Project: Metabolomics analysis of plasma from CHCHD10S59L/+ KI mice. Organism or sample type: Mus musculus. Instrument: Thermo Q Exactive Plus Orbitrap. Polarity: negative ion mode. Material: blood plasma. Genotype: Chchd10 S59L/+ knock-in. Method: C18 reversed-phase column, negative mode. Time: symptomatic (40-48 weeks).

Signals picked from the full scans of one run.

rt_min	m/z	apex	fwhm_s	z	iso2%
0.37	134.894	1.2e6	22	-	-
0.55	114.933	2.3e6	22	-	-
0.58	261.851	4.0e6	18	-	-
0.60	207.931	8.4e6	23	-	-
0.60	118.926	1.3e6	21	-	-
0.60	116.927	4.4e7	22	-	-
0.60	235.926	1.1e7	23	1	1
0.60	117.927	5.3e6	22	1	-
0.60	352.854	3.8e6	18	-	-
0.60	144.923	2.6e6	22	-	-
0.61	99.925	2.1e6	23	-	-
0.65	275.906	2.6e6	2	1	17
0.65	418.895	2.6e6	2	1	18
0.65	246.887	2.4e6	2	-	-
0.65	365.884	2.2e6	2	1	-
0.65	291.884	2.1e6	2	1	-
0.65	130.983	1.8e6	3	1	14
0.65	405.865	1.4e6	2	1	17
0.65	434.873	1.4e6	2	1	23
0.65	421.842	1.2e6	2	1	10
0.66	174.955	2.7e7	3	1	1
0.66	288.937	1.1e7	2	1	13
0.66	304.915	7.1e6	2	1	7
0.66	272.959	4.8e6	2	1	27
0.66	146.960	3.1e6	3	1	-
0.66	402.917	1.9e6	2	1	25
0.66	158.978	1.1e7	3	1	15
0.66	225.897	1.5e6	24	-	-
0.66	159.978	1.3e6	3	1	-
0.67	115.920	1.9e7	21	1	3
0.67	356.925	1.7e6	1	1	13
0.67	372.902	1.3e6	1	-	-
0.67	424.912	1.3e6	1	1	-
0.67	132.922	1.6e6	3	-	-
0.67	440.889	1.3e6	1	-	-
0.68	226.966	5.9e6	3	1	14
0.68	242.944	5.8e6	2	1	2
0.68	294.954	3.9e6	2	1	13
0.68	310.932	3.4e6	2	1	-
0.68	362.941	5.1e6	2	1	14
0.68	378.918	4.3e6	2	-	-
0.68	446.906	2.2e6	2	1	7
0.68	514.893	2.0e6	2	1	6
0.68	582.880	1.5e6	2	1	9
0.68	430.929	1.1e6	2	-	-
0.68	530.868	1.6e6	3	-	-
0.68	394.892	1.6e6	4	1	28
0.68	598.855	1.4e6	3	1	15
0.68	462.880	1.3e6	3	1	15
0.70	588.899	2.3e6	6	-	-
0.72	740.848	2.0e6	6	1	9
0.74	824.810	2.1e6	6	-	-
0.74	350.894	1.6e6	4	-	-
0.74	553.862	1.2e6	5	-	-
0.75	672.860	3.4e6	6	-	-
0.75	266.933	1.5e6	4	-	-
0.75	840.783	2.8e6	5	1	26
0.76	112.984	1.3e8	6	1	1
0.76	248.961	5.2e7	6	1	2
0.76	316.948	3.3e7	6	1	2
0.76	332.922	2.7e7	5	1	7
0.76	180.972	2.6e7	5	1	1
0.76	400.910	1.9e7	5	1	7
0.76	468.897	1.7e7	5	1	8
0.76	484.871	1.6e7	4	1	14
0.76	384.936	1.5e7	6	1	3
0.76	552.859	1.4e7	4	-	-
0.76	128.959	1.2e7	4	1	8
0.76	536.885	1.2e7	5	1	8
0.76	620.847	1.0e7	5	1	16
0.76	452.923	8.0e6	6	-	-
0.76	636.820	7.9e6	4	1	23
0.76	604.873	7.6e6	6	1	10
0.76	500.845	7.1e6	4	1	26
0.76	688.834	5.9e6	5	1	-
0.76	520.911	4.5e6	6	1	5
0.76	756.822	4.3e6	6	1	-
0.76	652.795	3.7e6	3	1	28
0.76	804.744	1.5e6	4	1	38
0.76	736.757	1.3e6	3	-	-
0.76	814.777	1.2e6	3	1	18
0.76	764.809	1.1e6	4	1	-
0.76	264.935	2.3e7	5	1	1
0.76	416.884	1.2e7	4	1	15
0.76	348.896	1.2e7	4	1	-
0.76	568.833	8.3e6	4	1	21
0.76	704.808	6.3e6	4	1	21
0.76	280.909	5.0e6	4	1	15
0.76	772.796	5.0e6	4	1	24
0.76	196.946	4.6e6	4	1	8
0.76	432.858	4.0e6	3	1	24
0.76	720.782	3.4e6	4	1	34
0.76	788.770	3.4e6	4	1	-
0.76	584.807	2.9e6	3	1	34
0.76	364.870	2.4e6	3	1	25
0.76	856.757	2.2e6	4	1	35
0.76	554.857	2.1e6	4	-	-
0.76	516.819	1.8e6	3	-	-
0.76	668.769	1.1e6	3	1	34
0.78	172.022	2.4e6	2	-	-
0.79	349.025	1.6e6	2	1	-
0.79	432.986	1.1e6	2	1	-
0.80	213.049	8.4e6	3	1	-
0.80	327.970	2.1e6	2	1	-
0.80	411.932	1.7e6	2	1	9
0.80	281.037	1.5e6	3	1	-
0.80	343.944	1.5e6	3	1	-
0.80	395.958	1.3e6	2	1	-
0.80	479.919	1.1e6	2	1	-
0.80	259.982	1.3e6	3	-	-
0.81	191.994	7.1e6	3	1	4
0.81	186.038	5.1e6	3	1	-
0.81	293.050	1.5e6	6	1	-
0.81	242.076	1.4e6	2	1	-
0.81	59.012	3.5e6	1	-	-
0.82	146.045	2.1e6	5	-	-
0.82	145.061	1.6e7	5	1	-
0.82	198.049	5.6e6	2	1	-
0.82	174.088	2.8e6	4	1	-
0.82	131.082	2.7e6	4	-	-
0.83	124.006	6.2e7	4	1	4
0.83	118.050	1.2e7	4	1	-
0.83	104.034	2.4e6	5	-	-
0.83	95.013	1.5e6	3	-	-
0.83	284.099	1.5e6	3	1	-
0.83	125.023	1.4e6	4	-	-
0.83	225.061	9.7e7	4	1	2
0.83	119.034	3.6e7	4	1	1
0.83	101.023	2.0e7	3	1	-
0.83	143.034	1.5e7	4	1	-
0.83	131.034	6.0e6	4	1	-
0.83	310.126	5.1e6	3	1	-
0.83	87.007	4.7e6	4	1	-
0.83	130.061	4.6e6	3	1	-
0.83	325.126	3.7e6	3	1	-
0.83	242.081	1.2e6	4	-	-
0.84	179.055	2.1e8	4	1	1
0.84	89.023	6.7e7	4	1	1
0.84	161.045	3.0e7	4	1	1
0.84	113.023	2.5e7	3	1	1
0.84	71.012	2.3e7	3	1	-
0.84	298.115	9.5e6	3	1	-
0.84	302.101	4.4e6	3	1	-
0.84	157.061	3.8e6	3	1	-
0.84	181.071	2.0e6	3	-	-
0.84	164.038	2.0e6	3	-	-
0.84	344.102	1.8e6	3	1	-
0.84	149.045	5.7e6	4	1	-
0.84	337.126	5.0e6	3	1	3
0.84	59.012	4.7e6	3	1	-
0.84	85.028	3.1e6	3	1	-
0.84	304.071	2.4e6	3	1	-
0.85	286.061	1.6e6	4	1	-
0.85	307.115	1.2e6	3	-	-
0.85	157.036	9.2e6	3	1	-
0.85	193.035	8.2e6	4	1	-
0.85	267.084	1.9e6	3	-	-
0.86	195.051	3.2e7	4	1	1
0.86	412.032	5.2e6	4	-	-
0.86	264.041	4.7e6	3	1	-
0.87	154.011	1.1e7	2	1	-
0.87	237.974	1.9e6	2	-	-
0.87	165.040	6.5e6	3	1	-
0.87	221.999	4.1e6	3	1	-
0.87	365.006	3.3e6	2	1	-
0.87	88.039	2.9e6	5	-	-
0.87	269.088	2.1e6	4	1	-
0.87	317.980	1.7e6	2	-	-
0.87	200.017	1.5e6	2	-	-
0.87	346.988	1.1e6	2	-	-
0.87	294.120	1.1e6	2	-	-
0.88	132.029	4.3e7	3	1	1
0.88	72.992	2.4e6	5	-	-
0.88	277.973	1.6e6	4	-	-
0.88	159.077	1.3e6	4	-	-
0.88	279.090	1.8e6	1	-	-
0.88	253.057	1.4e6	2	-	-
0.88	273.972	1.4e6	1	-	-
0.89	135.029	3.3e7	2	1	-
0.89	367.106	9.7e6	4	1	3
0.89	366.109	2.5e6	4	-	-
0.89	75.007	1.5e6	6	-	-
0.89	116.927	4.7e7	3	-	-
0.89	277.033	4.1e7	1	1	2
0.89	115.920	1.3e7	2	-	-
0.89	164.956	7.0e6	1	-	-
0.89	105.018	6.3e6	1	-	-
0.89	117.928	5.4e6	3	-	-
0.89	251.989	2.9e6	2	-	-
0.89	329.945	2.4e6	1	-	-
0.89	114.933	2.3e6	3	-	-
0.89	144.923	1.8e6	2	-	-
0.89	99.924	1.7e6	2	-	-
0.89	396.992	1.6e6	1	-	-
0.89	284.916	1.5e6	1	-	-
0.89	424.032	1.3e6	2	1	-
0.89	180.930	1.3e6	1	-	-
0.89	118.926	1.2e6	3	-	-
0.89	96.968	7.3e7	2	-	-
0.89	216.928	1.1e7	1	-	-
